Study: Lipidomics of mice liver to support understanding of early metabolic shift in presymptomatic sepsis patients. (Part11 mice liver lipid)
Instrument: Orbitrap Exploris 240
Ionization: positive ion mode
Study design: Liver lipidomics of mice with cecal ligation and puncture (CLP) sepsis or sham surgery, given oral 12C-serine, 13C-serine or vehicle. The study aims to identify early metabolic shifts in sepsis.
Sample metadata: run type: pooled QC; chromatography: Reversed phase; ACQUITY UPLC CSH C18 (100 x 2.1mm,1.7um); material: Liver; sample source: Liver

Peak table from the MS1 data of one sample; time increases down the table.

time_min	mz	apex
15.06	1455.330	9.5e5
15.06	1296.351	6.7e5
15.06	1261.326	5.6e5
15.06	203.086	4.9e5
15.06	359.028	4.6e5
15.06	1337.581	4.3e5
15.06	299.062	4.2e5
15.06	1377.444	3.9e5
15.07	202.078	2.2e6
15.07	804.737	1.6e6
15.07	1364.437	1.5e6
15.07	804.236	8.7e5
15.07	1337.201	6.6e5
15.07	1337.624	6.4e5
15.07	1337.243	6.4e5
15.07	1336.201	4.8e5
15.07	355.070	4.7e5
15.07	1363.427	3.9e5
15.07	1260.331	3.3e5
15.07	838.671	3.2e5
15.08	833.584	2.9e6
15.08	840.686	2.5e6
15.08	868.717	2.5e6
15.08	854.702	2.1e6
15.08	795.628	1.9e6
15.08	1340.304	1.4e6
15.08	921.313	4.3e5
15.08	1394.372	3.9e5
15.09	920.311	4.0e5
15.11	1278.363	4.1e5
15.11	1408.416	3.5e5
15.11	1305.312	3.3e5
15.12	1352.345	1.2e6
15.12	1409.415	4.9e5
15.13	269.226	5.3e5
15.14	1248.250	1.9e6
15.16	1055.298	4.3e6
15.16	1054.297	4.0e6
15.16	1111.361	7.4e5
15.16	1110.360	6.0e5
15.17	1440.991	1.3e6
15.17	1490.319	6.1e5
15.17	1445.945	4.3e5
15.17	917.253	3.6e5
15.18	1488.320	3.7e5
15.18	1472.340	3.4e5
15.19	1038.357	1.8e6
15.19	990.273	8.8e5
15.21	1292.384	3.9e6
15.21	744.654	2.4e6
15.21	759.673	1.2e6
15.21	1449.979	1.1e6
15.21	1348.448	3.9e5
15.22	1471.960	1.9e6
15.22	1493.938	5.5e5
15.22	675.591	3.4e5
15.25	841.246	4.6e6
15.25	1356.309	5.6e5
15.27	1489.319	5.4e5
15.27	1411.202	4.3e5
15.27	1411.253	4.1e5
15.28	1438.456	1.2e6
15.28	1452.463	1.1e6
15.28	1493.022	4.2e5
15.28	1411.662	3.5e5
15.29	1213.465	5.7e5
15.29	1212.465	4.7e5
15.29	1451.457	4.0e5
15.30	1114.299	6.4e5
15.30	712.645	3.3e5
15.33	1427.371	9.0e5
15.33	1426.369	5.9e5
15.35	1027.283	7.8e5
15.38	942.754	4.4e5
15.39	992.774	4.9e5
15.39	1443.007	4.8e5
15.42	1129.316	3.0e6
15.42	1128.316	2.6e6
15.42	1366.404	1.8e6
15.42	1184.378	5.5e5
15.42	1424.467	3.8e5
15.44	1469.022	2.3e6
15.44	1473.976	7.3e5
15.45	1112.376	9.8e5
15.46	816.708	5.0e5
15.46	821.663	3.2e5
15.48	1064.292	7.2e5
15.49	990.774	3.8e5
15.52	1230.421	3.6e6
15.52	1286.483	4.2e5
15.53	842.723	6.9e5
15.53	847.678	4.2e5
15.53	863.653	3.4e5
15.54	968.771	4.0e5
15.54	1189.317	3.7e5
15.57	868.739	2.4e6
15.57	873.694	1.2e6
15.57	889.669	8.8e5
15.57	892.739	4.1e5
15.60	1440.422	8.4e5
